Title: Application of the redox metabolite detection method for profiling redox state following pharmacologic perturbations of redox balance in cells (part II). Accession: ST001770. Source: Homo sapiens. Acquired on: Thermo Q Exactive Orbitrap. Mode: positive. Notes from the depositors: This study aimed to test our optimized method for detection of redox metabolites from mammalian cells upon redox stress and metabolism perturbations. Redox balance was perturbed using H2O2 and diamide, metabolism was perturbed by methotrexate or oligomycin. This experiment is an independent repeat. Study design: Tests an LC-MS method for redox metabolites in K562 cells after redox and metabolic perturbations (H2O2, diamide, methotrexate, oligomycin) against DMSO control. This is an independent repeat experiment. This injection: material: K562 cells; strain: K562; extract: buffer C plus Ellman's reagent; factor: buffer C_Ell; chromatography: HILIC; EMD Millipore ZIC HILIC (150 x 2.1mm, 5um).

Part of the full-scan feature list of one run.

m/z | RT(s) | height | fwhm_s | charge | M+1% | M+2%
84.620 | 136 | 1.5e6 | 17 | - | - | -
195.122 | 143 | 1.3e7 | 13 | 1 | 9 | -
240.180 | 143 | 2.1e6 | 13 | 1 | 9 | -
74.096 | 145 | 2.7e7 | 24 | - | - | -
114.091 | 145 | 1.3e6 | 17 | - | - | -
160.075 | 149 | 1.8e6 | 11 | 1 | 13 | -
93.037 | 158 | 2.2e6 | 11 | - | - | -
151.096 | 162 | 8.1e6 | 11 | 1 | 7 | -
124.087 | 162 | 4.2e6 | 28 | - | - | -
194.081 | 162 | 4.1e6 | 17 | 1 | 11 | -
168.123 | 162 | 1.9e6 | 11 | 1 | 8 | -
239.138 | 162 | 1.8e6 | 26 | 1 | 14 | -
355.062 | 162 | 1.4e6 | 17 | 1 | 21 | -
130.086 | 164 | 1.6e6 | 15 | 1 | 5 | -
298.096 | 167 | 3.9e7 | 15 | 1 | 11 | 4
136.061 | 167 | 1.5e6 | 17 | - | - | -
84.509 | 167 | 1.4e6 | 17 | - | - | -
79.020 | 169 | 2.8e6 | 9 | - | - | -
74.096 | 173 | 2.7e7 | 24 | - | - | -
275.159 | 173 | 1.4e6 | 22 | - | - | -
79.021 | 177 | 1.5e9 | 15 | 1 | 0 | 6
123.055 | 177 | 9.4e6 | 6 | - | - | -
79.021 | 179 | 1.6e9 | 11 | 1 | 0 | 6
157.035 | 179 | 6.7e7 | 11 | 1 | 4 | 8
80.024 | 179 | 3.6e7 | 13 | 1 | 11 | 4
80.020 | 179 | 1.4e7 | 9 | - | - | -
123.055 | 182 | 2.5e7 | 9 | 1 | 7 | -
79.019 | 182 | 1.0e7 | 6 | - | - | -
79.019 | 182 | 6.6e6 | 13 | - | - | -
79.018 | 182 | 4.0e6 | 9 | - | - | -
79.024 | 184 | 1.1e7 | 17 | - | - | -
79.002 | 184 | 3.0e6 | 11 | - | - | -
79.025 | 184 | 1.6e6 | 19 | - | - | -
79.014 | 184 | 1.5e6 | 13 | - | - | -
246.169 | 186 | 9.8e7 | 15 | 1 | 13 | 1
167.092 | 186 | 3.3e6 | 13 | 1 | 8 | -
79.026 | 186 | 1.6e6 | 15 | - | - | -
417.020 | 186 | 1.1e6 | 17 | - | - | -
146.165 | 186 | 1.1e6 | 22 | - | - | -
124.087 | 188 | 2.5e6 | 9 | - | - | -
